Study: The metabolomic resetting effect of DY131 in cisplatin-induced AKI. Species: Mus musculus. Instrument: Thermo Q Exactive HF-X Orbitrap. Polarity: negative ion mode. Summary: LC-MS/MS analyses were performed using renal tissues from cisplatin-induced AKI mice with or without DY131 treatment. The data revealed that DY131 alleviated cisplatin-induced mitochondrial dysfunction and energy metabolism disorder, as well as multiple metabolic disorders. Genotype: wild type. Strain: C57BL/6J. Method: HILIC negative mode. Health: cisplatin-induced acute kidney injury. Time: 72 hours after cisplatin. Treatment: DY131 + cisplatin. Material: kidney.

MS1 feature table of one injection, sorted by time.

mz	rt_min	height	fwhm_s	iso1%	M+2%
296.869	8.77	1.8e4	33	-	-
290.946	8.78	2.2e4	31	-	-
330.996	8.80	5.9e4	46	-	-
270.939	8.80	5.3e4	39	-	-
202.025	8.80	1.4e4	23	-	-
131.081	8.81	1.4e5	6	-	-
269.942	8.81	1.7e4	29	-	-
430.002	8.83	1.1e5	4	-	-
287.953	8.83	7.6e4	76	-	-
289.949	8.85	3.6e4	42	-	-
352.849	8.85	1.9e4	17	-	-
330.000	8.85	1.9e4	18	-	-
356.861	8.86	2.0e4	50	-	-
330.870	8.86	1.5e4	9	-	-
228.920	8.88	1.3e5	44	-	-
276.895	8.88	2.2e4	51	-	-
314.880	8.89	5.8e4	44	-	-
366.926	8.89	5.0e4	34	-	-
336.887	8.89	3.2e4	32	-	-
90.991	8.94	2.3e4	9	-	-
128.900	9.00	2.1e4	8	-	-
235.953	9.02	2.0e4	8	-	-
172.097	9.05	1.8e4	10	-	-
365.930	9.05	1.4e4	28	-	-
225.149	9.05	1.3e4	4	-	-
273.882	9.07	2.4e4	9	-	-
253.923	9.07	1.7e4	7	-	-
350.860	9.07	1.5e4	6	-	-
159.065	9.08	2.8e4	59	-	-
160.910	9.10	2.5e4	20	-	-
86.023	9.10	1.6e4	16	-	-
275.871	9.11	1.2e4	8	-	-
98.955	9.13	5.1e4	18	-	-
306.857	9.13	2.8e4	64	-	-
304.188	9.13	2.5e4	3	-	-
164.034	9.13	1.9e4	18	-	-
348.913	9.13	1.9e4	10	-	-
274.872	9.16	6.2e4	30	-	-
352.849	9.18	1.8e4	25	-	-
294.880	9.19	2.1e4	45	-	-
76.969	9.19	1.5e4	33	-	-
104.042	9.21	1.9e4	30	-	-
296.869	9.21	1.2e4	10	-	-
308.855	9.22	2.3e4	36	-	-
236.105	9.24	1.7e4	8	-	-
173.081	9.26	2.8e4	9	-	-
309.856	9.27	4.4e4	47	-	-
237.871	9.27	1.3e4	26	-	-
310.855	9.29	3.4e4	59	-	-
205.034	9.29	3.0e4	73	-	-
185.081	9.29	3.0e4	78	-	-
123.055	9.29	2.6e4	27	-	-
106.040	9.29	1.0e4	9	-	-
112.039	9.30	8.2e4	12	-	-
171.909	9.30	1.3e4	11	-	-
137.023	9.32	4.0e4	15	-	-
169.086	9.32	1.7e4	17	-	-
186.113	9.32	1.5e4	9	-	-
170.081	9.34	1.4e4	13	-	-
238.870	9.34	1.4e4	36	-	-
282.975	9.34	1.2e4	22	-	-
253.923	9.35	2.5e4	53	-	-
203.022	9.37	2.2e4	82	-	-
160.039	9.37	1.8e4	5	-	-
396.854	9.37	1.4e4	39	-	-
313.891	9.37	1.3e4	7	-	-
129.055	9.38	9.1e4	150	-	-
112.998	9.38	8.9e4	180	-	-
163.024	9.38	2.3e4	69	-	-
235.181	9.38	1.3e4	15	-	-
177.039	9.40	3.3e4	74	-	-
182.996	9.40	1.5e4	6	-	-
282.252	9.40	1.2e4	11	-	-
311.856	9.42	2.3e4	28	-	-
140.034	9.43	2.2e4	16	-	-
123.055	9.43	2.1e4	6	-	-
199.133	9.43	1.9e4	27	-	-
84.950	9.45	5.0e4	4	-	-
167.982	9.45	1.9e4	69	-	-
108.044	9.46	1.8e4	27	-	-
181.050	9.46	1.2e4	6	-	-
93.033	9.46	1.2e4	9	-	-
134.893	9.48	3.8e4	37	-	-
246.950	9.48	3.7e4	72	-	-
168.980	9.48	1.5e4	22	-	-
112.050	9.50	7.4e4	12	-	-
249.153	9.51	1.8e4	56	-	-
225.168	9.51	1.3e4	12	-	-
170.081	9.51	1.2e4	4	-	-
232.924	9.53	4.2e4	7	-	-
140.011	9.53	2.4e4	6	-	-
234.913	9.54	1.4e5	64	-	-
330.901	9.54	4.2e4	39	-	-
190.017	9.54	2.3e4	77	-	-
283.129	9.54	1.7e4	28	-	-
372.970	9.56	2.4e4	51	-	-
153.029	9.56	1.6e4	16	-	-
160.039	9.56	1.5e4	13	-	-
248.983	9.56	1.4e4	36	-	-
284.919	9.56	1.3e4	9	-	-
192.022	9.58	7.5e4	57	-	-
218.006	9.61	2.5e4	81	-	-
350.860	9.61	1.8e4	26	-	-
171.909	9.63	1.9e4	27	-	-
112.039	9.64	7.6e4	30	-	-
99.007	9.64	5.3e4	45	-	-
137.035	9.64	3.0e4	8	-	-
274.989	9.64	2.9e4	62	-	-
168.102	9.66	3.5e4	32	-	-
138.969	9.66	2.3e4	5	-	-
390.833	9.66	1.4e4	28	-	-
236.952	9.67	6.6e4	70	-	-
176.034	9.67	4.1e4	96	-	-
186.040	9.67	1.4e4	16	-	-
276.895	9.67	1.4e4	19	-	-
310.174	9.67	1.3e4	6	-	-
104.042	9.71	2.1e4	21	-	-
123.055	9.74	2.3e4	8	-	-
102.018	9.75	3.3e4	58	-	-
153.029	9.75	1.7e4	15	-	-
294.993	9.77	4.5e4	37	-	-
173.081	9.79	3.7e4	37	-	-
299.006	9.79	1.2e4	7	-	-
115.039	9.80	1.4e5	163	-	-
84.950	9.80	5.4e4	27	-	-
86.024	9.80	2.1e4	16	-	-
225.168	9.80	1.6e4	38	-	-
82.953	9.82	1.4e5	88	-	-
100.003	9.83	3.7e4	102	-	-
108.044	9.83	1.9e4	5	-	-
262.953	9.85	1.2e5	53	-	-
227.004	9.85	5.0e4	55	-	-
202.026	9.85	2.0e4	42	-	-
263.953	9.85	1.4e4	12	-	-
237.951	9.85	1.1e4	7	-	-
172.097	9.87	2.2e4	46	-	-
247.989	9.88	2.9e4	29	-	-
348.912	9.88	2.3e4	46	-	-
138.969	9.88	2.0e4	9	-	-
169.086	9.88	1.6e4	14	-	-
149.008	9.88	1.5e4	11	-	-
238.869	9.88	1.4e4	11	-	-
104.034	9.88	1.3e4	8	-	-
143.070	9.90	6.8e4	207	-	-
159.102	9.90	2.7e4	6	-	-
128.900	9.90	2.5e4	69	-	-
212.092	9.90	2.1e4	13	-	-
195.905	9.91	1.6e5	66	-	-
117.927	9.91	4.3e4	83	-	-
340.930	9.91	4.2e4	29	-	-
305.000	9.91	2.3e4	46	-	-
278.000	9.91	2.1e4	45	-	-
74.024	9.91	2.0e4	34	-	-
106.040	9.91	1.6e4	17	-	-
186.112	9.91	1.4e4	8	-	-
272.883	9.93	1.4e5	56	-	-
192.910	9.93	5.8e4	56	-	-
312.171	9.93	4.3e4	71	-	-
273.882	9.93	3.1e4	36	-	-
126.902	9.93	2.8e4	17	-	-
207.011	9.93	2.6e4	57	-	-
308.187	9.93	1.4e4	14	-	-
80.916	9.95	4.2e4	32	-	-
138.979	9.95	2.2e4	13	-	-
222.967	9.95	1.6e4	19	-	-
168.980	9.95	1.3e4	16	-	-
252.924	9.96	2.0e5	63	-	-
297.152	9.96	1.2e5	61	20	-
312.890	9.96	6.5e4	65	-	-
258.949	9.96	2.5e4	17	-	-
306.171	9.96	1.6e4	44	-	-
166.983	9.98	1.7e5	65	-	-
137.939	9.98	1.4e5	27	-	-
124.039	9.98	1.2e5	175	-	-
173.956	9.98	6.3e4	37	-	-
137.023	9.98	4.3e4	26	-	-
235.181	9.98	2.3e4	10	-	-
244.960	9.98	1.9e4	51	-	-
170.081	9.98	1.8e4	7	-	-
348.935	9.98	1.7e4	11	-	-
211.108	9.98	1.6e4	12	-	-
135.044	9.99	4.5e4	118	-	-
310.902	9.99	2.4e4	20	-	-
209.045	9.99	1.9e4	40	-	-
237.091	10.01	3.5e4	48	-	-
326.187	10.01	2.8e4	64	-	-
334.938	10.01	1.4e4	21	-	-
198.982	10.03	5.3e4	80	-	-
335.902	10.03	2.0e4	25	-	-
276.931	10.03	1.5e4	65	-	-
370.868	10.03	1.3e4	9	-	-
220.970	10.04	3.9e4	6	-	-
292.891	10.04	3.2e4	15	-	-
159.102	10.04	1.6e4	9	-	-
210.931	10.06	1.2e5	36	-	-
123.055	10.06	2.6e4	34	-	-
233.154	10.06	1.7e4	6	-	-
328.184	10.06	1.7e4	36	-	-
360.935	10.06	1.6e4	22	-	-
299.006	10.06	1.4e4	19	-	-
232.924	10.07	9.4e4	35	-	-
336.898	10.07	6.4e4	31	26	-
256.960	10.07	5.1e4	24	-	-
286.912	10.07	3.5e4	32	-	-
184.937	10.07	3.2e4	37	-	-
196.994	10.09	1.6e5	45	-	-
300.967	10.09	3.9e4	27	-	-
250.981	10.09	3.4e4	32	-	-
127.896	10.09	1.1e4	11	-	-
350.860	10.09	8.9e3	16	-	-
221.030	10.11	3.2e4	26	-	-
95.951	10.12	7.0e4	26	-	-
146.045	10.12	4.4e4	76	-	-
209.934	10.12	3.3e4	37	-	-
186.076	10.12	1.3e4	17	-	-
233.924	10.14	1.4e4	14	-	-
237.950	10.14	9.8e3	21	-	-
278.176	10.15	1.0e4	12	-	-
223.019	10.15	1.0e4	9	-	-
197.993	10.19	2.1e4	31	-	-
93.033	10.19	1.3e4	11	-	-
181.050	10.19	1.2e4	8	-	-
200.022	10.20	1.2e4	49	-	-
254.960	10.24	1.5e4	19	-	-
172.097	10.24	1.5e4	22	-	-
235.953	10.25	1.0e5	55	-	-
154.061	10.27	1.4e4	7	-	-
308.186	10.27	1.1e4	6	-	-
313.931	10.29	1.9e4	38	-	-
180.041	10.34	1.0e4	9	-	-
246.981	10.34	8.0e3	13	-	-
184.060	10.35	7.3e3	12	-	-
158.911	10.37	2.7e4	72	-	-
280.236	10.37	1.3e4	44	-	-
306.171	10.37	1.3e4	13	-	-
164.071	10.37	1.0e4	8	-	-
192.066	10.39	1.1e4	26	-	-
194.081	10.40	1.5e4	52	-	-
253.092	10.42	8.3e3	11	-	-
418.901	10.44	1.2e4	32	-	-
163.017	10.47	1.6e4	16	-	-
102.018	10.49	2.1e4	19	-	-
223.027	10.49	7.2e3	11	-	-
343.898	10.49	6.3e3	13	-	-
107.049	10.49	6.0e3	7	-	-
183.004	10.50	1.5e4	42	-	-
181.008	10.52	1.5e4	25	-	-
267.090	10.52	1.3e4	22	-	-
295.227	10.54	9.0e3	9	-	-
221.066	10.55	3.2e4	30	-	-
137.023	10.55	2.6e4	15	-	-
139.050	10.55	1.6e4	10	-	-
254.015	10.55	1.1e4	26	-	-
269.212	10.55	8.5e3	15	-	-
207.011	10.57	1.3e4	13	-	-
211.133	10.59	1.0e4	6	-	-
200.911	10.59	9.0e3	18	-	-
398.123	10.59	7.7e3	12	-	-
249.152	10.60	8.9e3	8	-	-
100.003	10.64	1.5e4	19	-	-
207.050	10.65	1.3e4	7	-	-
163.017	10.67	1.8e4	8	-	-
183.102	10.71	1.0e4	14	-	-
268.130	10.71	8.7e3	26	-	-
184.061	10.71	7.0e3	10	-	-
182.987	10.74	1.4e4	11	-	-
207.011	10.74	1.2e4	7	-	-
96.959	10.76	2.3e4	9	-	-
218.985	10.76	8.8e3	16	-	-
129.091	10.77	4.0e4	6	-	-
108.044	10.77	1.6e4	59	-	-
343.898	10.77	1.4e4	18	-	-
172.105	10.77	1.2e4	7	-	-
134.893	10.79	1.8e4	21	-	-
310.174	10.79	1.4e4	7	-	-
326.187	10.79	1.2e4	17	-	-
138.018	10.82	1.1e5	41	-	-
347.037	10.82	6.0e3	10	-	-
226.152	10.86	9.0e3	8	-	-
213.185	10.86	7.9e3	11	-	-
339.927	10.87	1.7e4	21	-	-
159.065	10.89	1.9e4	27	-	-
284.267	10.90	1.9e4	20	-	-
253.217	10.92	2.1e4	60	-	-
192.066	10.92	1.4e4	23	-	-
248.973	10.94	6.7e4	44	-	-
357.937	10.94	3.4e4	15	-	-
185.081	10.97	2.4e4	5	-	-
211.133	10.97	1.1e4	14	-	-
208.984	10.99	3.0e4	10	-	-
241.217	10.99	1.6e4	24	-	-
223.027	10.99	1.1e4	6	-	-
162.939	11.02	4.5e4	17	-	-
172.097	11.03	1.7e4	10	-	-
164.034	11.05	2.6e4	41	-	-
169.061	11.05	1.7e4	36	-	-
91.029	11.07	2.8e4	44	-	-
308.187	11.07	2.2e4	9	-	-
169.086	11.07	1.9e4	13	-	-
194.081	11.07	1.9e4	8	-	-
138.939	11.08	4.3e4	11	-	-
101.980	11.08	3.9e4	23	-	-
231.943	11.08	1.8e4	7	-	-
166.983	11.10	1.2e5	24	-	-
258.920	11.10	2.7e4	29	-	-
124.006	11.11	2.6e5	37	-	-
182.988	11.11	2.7e4	25	-	-
92.024	11.13	3.0e4	51	-	-
254.960	11.15	5.6e4	39	-	-
118.040	11.15	3.4e4	187	-	-
139.050	11.15	3.1e4	13	-	-
227.004	11.15	2.7e4	18	-	-
132.867	11.15	2.2e4	23	-	-
204.970	11.15	1.6e4	14	-	-
99.005	11.16	9.6e4	31	-	-
132.981	11.16	2.3e4	14	-	-
160.039	11.16	2.3e4	34	-	-
77.968	11.18	3.2e4	57	-	-
244.960	11.18	2.1e4	13	-	-
267.073	11.19	1.1e5	43	-	-
129.055	11.19	9.4e4	30	-	-
185.154	11.19	3.3e4	16	-	-
181.008	11.19	2.6e4	26	-	-
150.055	11.19	2.5e4	82	-	-
237.091	11.19	2.4e4	20	-	-
310.174	11.21	3.5e4	5	-	-
239.999	11.21	2.4e4	24	-	-
156.997	11.24	1.3e5	18	-	-
116.070	11.24	6.8e4	20	-	-
210.009	11.24	1.7e4	8	-	-
159.008	11.26	6.2e4	17	-	-
233.154	11.26	2.8e4	54	-	-
212.092	11.26	2.3e4	11	-	-
334.938	11.29	2.2e4	9	-	-
243.062	11.30	4.0e4	33	-	-
308.186	11.30	3.9e4	40	-	-
168.102	11.30	3.2e4	11	-	-
84.008	11.30	2.3e4	6	-	-
118.040	11.35	3.4e4	10	-	-
227.004	11.35	3.1e4	9	-	-
244.960	11.35	2.0e4	4	-	-
191.055	11.37	2.2e4	47	-	-
135.030	11.40	8.9e4	46	-	-
169.061	11.40	3.3e4	22	-	-
100.003	11.43	2.5e4	14	-	-
310.174	11.46	4.0e4	18	-	-
223.028	11.46	2.0e4	6	-	-
338.964	11.49	2.3e4	25	-	-
170.081	11.51	2.4e4	13	-	-
138.939	11.53	4.9e4	9	-	-
210.008	11.53	1.5e4	7	-	-
116.034	11.54	6.7e4	15	-	-
159.008	11.56	4.6e4	14	-	-
258.958	11.56	2.6e4	7	-	-
253.217	11.59	3.1e4	15	-	-
84.008	11.59	2.8e4	11	-	-
210.913	11.59	1.7e4	8	-	-
153.029	11.60	2.3e4	9	-	-
168.102	11.62	2.4e4	13	-	-
244.960	11.64	1.6e4	19	-	-
212.092	11.67	2.1e4	12	-	-
142.050	11.68	6.0e4	34	-	-
170.081	11.70	2.1e4	9	-	-
194.081	11.73	2.0e4	8	-	-
138.939	11.79	4.7e4	11	-	-
237.090	11.84	2.4e4	12	-	-
149.023	11.84	2.4e4	10	-	-
211.108	11.84	2.0e4	6	-	-
138.969	11.91	4.7e4	5	-	-
